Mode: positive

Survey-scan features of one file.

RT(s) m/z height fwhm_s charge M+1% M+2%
1027 672.631 8.2e1 6 - - -
1027 502.422 6.8e1 4 - - -
1027 512.528 6.2e1 4 - - -
1027 500.402 5.9e1 3 - - -
1027 722.626 5.1e1 3 - - -
1027 416.307 4.3e1 6 - - -
1028 646.621 1.1e2 4 - - -
1028 539.522 9.9e1 9 - - -
1028 421.349 7.3e1 7 - - -
1028 448.381 6.9e1 4 - - -
1028 490.431 6.8e1 3 - - -
1028 426.398 6.1e1 22 - - -
1028 624.537 5.6e1 4 - - -
1028 733.564 5.3e1 5 - - -
1028 461.293 3.9e1 4 - - -
1028 541.554 3.7e1 2 - - -
1028 413.387 3.3e1 3 - - -
1028 659.530 1.0e2 4 - - -
1028 610.625 8.9e1 4 - - -
1028 516.429 8.8e1 5 - - -
1028 744.597 8.4e1 5 - - -
1028 526.536 8.3e1 8 - - -
1028 407.335 7.8e1 14 - - -
1028 650.546 6.8e1 7 - - -
1028 291.254 5.9e1 31 - - -
1028 754.661 5.3e1 5 - - -
1028 498.510 4.3e1 6 - - -
1029 459.350 1.2e2 7 - - -
1029 577.540 1.2e2 19 - - -
1029 662.646 1.1e2 4 - - -
1029 650.652 1.1e2 5 - - -
1029 609.520 9.3e1 3 - - -
1029 504.446 8.9e1 7 - - -
1029 635.622 7.8e1 6 - - -
1029 399.313 7.3e1 3 - - -
1029 707.509 6.3e1 9 - - -
1029 422.363 6.3e1 3 - - -
1029 793.564 6.1e1 4 - - -
1029 716.707 5.3e1 9 - - -
1029 621.439 4.3e1 3 - - -
1029 723.617 4.3e1 5 - - -
1029 630.591 1.2e2 10 - - -
1029 555.460 1.0e2 4 - - -
1029 408.360 8.4e1 15 - - -
1029 489.340 7.5e1 5 - - -
1029 486.397 6.7e1 8 - - -
1029 354.291 6.7e1 13 - - -
1029 756.643 5.4e1 5 - - -
1029 665.676 3.8e1 4 - - -
1030 585.486 1.2e2 4 - - -
1030 415.302 1.2e2 28 - - -
1030 491.425 1.2e2 21 - - -
1030 533.474 1.0e2 17 - - -
1030 629.540 9.6e1 5 - - -
1030 464.412 9.3e1 6 - - -
1030 553.548 8.2e1 16 - - -
1030 688.548 7.6e1 4 - - -
1030 511.503 7.1e1 3 - - -
1030 460.368 6.2e1 3 - - -
1030 788.618 5.1e1 8 - - -
1030 382.329 5.0e1 6 - - -
1030 713.616 4.9e1 5 - - -
1030 770.641 4.7e1 4 - - -
1030 251.186 3.2e1 4 - - -
1030 546.490 1.1e2 6 - - -
1030 547.486 1.1e2 11 - - -
1030 698.614 1.1e2 4 - - -
1030 660.631 9.7e1 4 - - -
1030 425.377 9.3e1 17 - - -
1030 478.422 9.3e1 13 - - -
1030 609.608 8.3e1 6 - - -
1030 435.370 7.3e1 25 - - -
1030 652.669 7.1e1 8 - - -
1030 692.695 6.7e1 7 - - -
1031 558.484 1.2e2 16 - - -
1031 554.562 1.1e2 9 - - -
1031 439.391 1.0e2 7 - - -
1031 746.576 9.9e1 25 - - -
1031 701.588 9.5e1 7 - - -
1031 489.414 9.1e1 4 - - -
1031 395.340 7.2e1 6 - - -
1031 422.368 7.1e1 38 - - -
1031 649.643 5.5e1 4 - - -
1031 497.470 8.8e1 5 - - -
1031 385.297 6.8e1 12 - - -
1031 402.297 6.2e1 7 - - -
1031 729.598 6.1e1 4 - - -
1031 672.524 5.9e1 5 - - -
1031 498.500 5.9e1 10 - - -
1031 322.300 5.5e1 4 - - -
1031 368.304 5.5e1 5 - - -
1031 349.290 5.0e1 12 - - -
1031 355.287 4.8e1 13 - - -
1032 638.653 8.8e1 4 - - -
1032 471.362 7.4e1 7 - - -
1032 658.634 6.6e1 5 - - -
1032 500.414 5.9e1 11 - - -
1032 569.582 5.5e1 11 - - -
1032 651.665 4.8e1 4 - - -
1032 795.577 4.5e1 3 - - -
1032 834.625 4.0e1 5 - - -
1032 517.435 1.2e2 5 - - -
1032 480.440 1.1e2 12 - - -
1032 616.471 9.5e1 8 - - -
1032 379.306 9.4e1 28 - - -
1032 629.552 8.9e1 4 - - -
1032 674.651 7.8e1 13 - - -
1032 567.459 6.4e1 5 - - -
1032 611.623 5.2e1 3 - - -
1032 793.569 5.1e1 3 - - -
1032 413.283 5.0e1 11 - - -
1032 738.640 5.0e1 3 - - -
1032 434.370 4.9e1 12 - - -
1032 706.720 4.7e1 4 - - -
1032 404.319 3.5e1 5 - - -
1032 363.308 3.2e1 4 - - -
1033 648.643 1.2e2 10 - - -
1033 702.544 1.1e2 6 - - -
1033 380.329 9.0e1 13 - - -
1033 420.337 8.2e1 10 - - -
1033 690.677 7.8e1 4 - - -
1033 755.610 5.5e1 7 - - -
1033 541.551 5.0e1 6 - - -
1034 491.433 1.2e2 5 - - -
1034 493.437 1.2e2 8 - - -
1034 597.511 9.6e1 5 - - -
1034 509.480 9.4e1 4 - - -
1034 453.408 8.8e1 6 - - -
1034 417.318 6.8e1 8 - - -
1034 383.334 5.9e1 14 - - -
1034 725.619 5.3e1 4 - - -
1034 444.339 5.0e1 12 - - -
1034 430.336 4.2e1 5 - - -
1034 359.241 4.0e1 2 - - -
1034 693.696 3.7e1 6 - - -
1034 463.396 1.2e2 6 - - -
1034 599.504 9.8e1 3 - - -
1034 394.341 8.5e1 15 - - -
1034 716.563 7.1e1 5 - - -
1034 669.567 6.5e1 9 - - -
1034 661.504 6.4e1 5 - - -
1034 691.531 5.0e1 6 - - -
1034 195.121 3.8e1 6 - - -
1035 479.423 1.1e2 4 - - -
1035 591.555 1.1e2 13 - - -
1035 642.567 1.1e2 4 - - -
1035 569.474 1.0e2 5 - - -
1035 451.391 1.0e2 5 - - -
1035 655.556 8.3e1 11 - - -
1035 625.537 7.8e1 7 - - -
1035 727.628 7.1e1 6 - - -
1035 514.432 6.7e1 7 - - -
1035 497.479 6.6e1 6 - - -
1035 651.550 6.3e1 5 - - -
1035 704.703 5.9e1 6 - - -
1035 752.657 3.7e1 6 - - -
1035 527.533 3.6e1 7 - - -
1035 545.465 1.2e2 10 - - -
1035 549.507 1.1e2 11 - - -
1035 492.439 1.1e2 12 - - -
1035 684.606 1.1e2 8 - - -
1035 502.424 8.2e1 5 - - -
1035 619.595 8.2e1 6 - - -
1035 512.519 6.7e1 8 - - -
1035 381.324 6.4e1 10 - - -
1035 395.334 6.2e1 4 - - -
1035 621.435 5.6e1 6 - - -
1035 354.286 5.3e1 4 - - -
1035 195.124 3.8e1 16 - - -
1036 489.403 1.2e2 4 - - -
1036 506.451 1.1e2 5 - - -
1036 664.658 1.1e2 5 - - -
1036 423.349 1.0e2 5 - - -
1036 613.524 1.0e2 9 - - -
1036 627.534 9.0e1 9 - - -
1036 515.428 8.7e1 8 - - -
1036 653.554 7.7e1 6 - - -
1036 689.548 7.0e1 4 - - -
1036 617.576 6.2e1 4 - - -
1036 705.536 6.0e1 8 - - -
1036 457.344 5.8e1 5 - - -
1036 754.633 5.0e1 3 - - -
1036 352.307 4.4e1 4 - - -
1036 358.271 4.3e1 8 - - -
1036 535.493 1.2e2 9 - - -
1036 493.446 1.1e2 8 - - -
1036 605.574 9.4e1 3 - - -
1036 563.535 8.3e1 4 - - -
1036 399.311 7.4e1 15 - - -
1036 474.384 6.2e1 3 - - -
1036 692.715 3.6e1 3 - - -
1037 519.459 1.1e2 8 - - -
1037 391.289 1.1e2 5 - - -
1037 439.392 9.9e1 4 - - -
1037 746.584 9.2e1 6 - - -
1037 635.612 9.2e1 5 - - -
1037 703.563 8.4e1 7 - - -
1037 747.566 7.7e1 6 - - -
1037 718.716 5.5e1 7 - - -
1037 368.307 4.9e1 7 - - -
